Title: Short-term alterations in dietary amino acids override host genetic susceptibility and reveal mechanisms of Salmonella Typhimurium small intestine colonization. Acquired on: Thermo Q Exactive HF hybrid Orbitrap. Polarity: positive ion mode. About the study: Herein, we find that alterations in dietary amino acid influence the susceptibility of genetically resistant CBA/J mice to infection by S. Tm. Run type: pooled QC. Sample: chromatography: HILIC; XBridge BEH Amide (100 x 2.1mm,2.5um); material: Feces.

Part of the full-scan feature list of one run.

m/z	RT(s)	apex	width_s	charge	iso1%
182.0813	274	6.9e6	3	-	-
137.0710	277	6.3e6	1	-	-
204.1231	280	2.7e7	2	-	-
137.0710	280	2.4e7	3	-	-
204.1231	281	2.9e7	3	1	10
137.0710	282	2.4e7	4	1	8
146.0924	283	1.1e7	2	1	6
188.0706	283	6.5e6	1	-	-
205.0972	285	2.8e7	2	-	-
188.0706	285	2.0e7	2	-	-
120.0807	285	7.7e6	1	-	-
120.0807	288	4.4e7	1	-	-
206.1005	288	7.3e6	3	1	4
409.1868	289	5.5e6	5	1	23
120.0807	289	1.1e8	3	-	-
191.0894	289	5.7e6	7	1	4
205.0972	290	6.3e7	7	1	13
188.0706	290	4.4e7	7	1	13
208.1160	290	9.0e6	6	1	4
166.0863	290	2.1e8	3	-	-
174.1365	290	1.6e7	2	-	-
217.1547	290	1.1e7	5	1	11
121.0841	290	9.4e6	2	1	4
103.0543	291	9.8e6	4	1	9
166.0863	291	2.3e8	4	1	10
120.0807	291	1.0e8	5	1	9
128.1309	292	7.0e6	3	1	9
174.1365	292	2.3e7	5	1	10
235.1189	292	4.1e6	9	-	-
132.1019	294	2.0e7	1	-	-
86.0969	295	1.8e7	1	-	-
146.1176	296	8.2e6	4	1	8
132.1019	296	1.1e8	2	-	-
86.0968	296	2.6e7	1	-	-
86.0968	297	4.8e7	1	-	-
133.1052	297	1.4e7	1	-	-
86.0968	298	5.7e7	2	1	0
132.1018	298	2.4e8	2	-	-
86.0968	298	6.1e7	2	1	0
132.1018	299	2.6e8	2	1	7
86.0968	300	6.6e7	2	1	6
263.1390	300	7.3e6	8	1	16
132.1019	301	2.3e8	1	-	-
86.0968	301	6.3e7	3	-	-
132.1019	301	2.6e8	2	-	-
628.4027	301	4.8e6	5	-	-
133.1053	302	1.2e7	2	-	-
254.1611	306	2.7e7	3	1	12
229.1548	306	5.0e6	5	-	-
132.1020	307	1.9e7	2	-	-
229.1549	308	7.1e6	2	-	-
611.2668	309	1.1e7	6	1	29
565.1555	309	4.4e6	6	1	30
118.0862	310	4.6e6	2	1	6
944.5293	311	4.6e6	5	-	-
229.1548	311	8.5e6	3	1	13
943.5259	311	8.3e6	5	-	-
132.1019	312	1.3e7	2	-	-
86.0969	312	4.5e6	5	-	-
132.1019	313	3.4e7	1	-	-
86.0968	313	1.3e7	1	-	-
215.1391	314	1.6e7	2	-	-
132.1019	314	5.8e7	1	-	-
86.0969	314	2.6e7	1	-	-
215.1391	315	1.8e7	1	-	-
132.1019	315	1.0e8	1	-	-
86.0969	315	3.4e7	2	-	-
203.1391	315	5.4e6	1	-	-
86.0968	316	4.5e7	2	1	0
132.1019	316	1.2e8	1	-	-
132.1019	316	1.4e8	2	1	7
86.0968	317	5.7e7	1	-	-
203.1391	317	1.4e7	2	-	-
86.0969	317	5.8e7	1	1	7
133.1051	317	9.6e6	1	1	3
86.0968	318	5.5e7	1	1	7
203.1392	318	1.6e7	3	1	10
133.1052	318	8.9e6	1	1	4
86.0969	318	5.7e7	3	-	-
513.2994	318	4.8e6	5	1	31
132.1019	319	1.4e8	3	-	-
132.1019	320	8.2e7	2	-	-
577.3344	321	4.3e6	3	1	28
122.9245	328	8.3e6	1	-	-
118.0861	328	7.0e6	2	-	-
156.0422	329	1.1e7	1	-	-
122.9244	329	9.7e6	3	1	1
290.8471	329	5.3e6	4	1	3
118.0861	329	2.2e7	1	-	-
150.0584	330	3.7e6	1	-	-
156.0421	331	5.6e7	2	-	-
133.0318	331	5.4e6	1	-	-
157.0455	331	3.8e6	2	1	9
156.0421	332	7.4e7	3	1	5
118.0860	332	3.0e8	2	1	5
150.0584	333	3.4e7	2	-	-
133.0318	333	1.0e7	4	1	5
118.0860	334	4.2e8	4	1	5
273.1209	334	8.1e6	4	1	12
119.0895	334	2.2e7	2	-	-
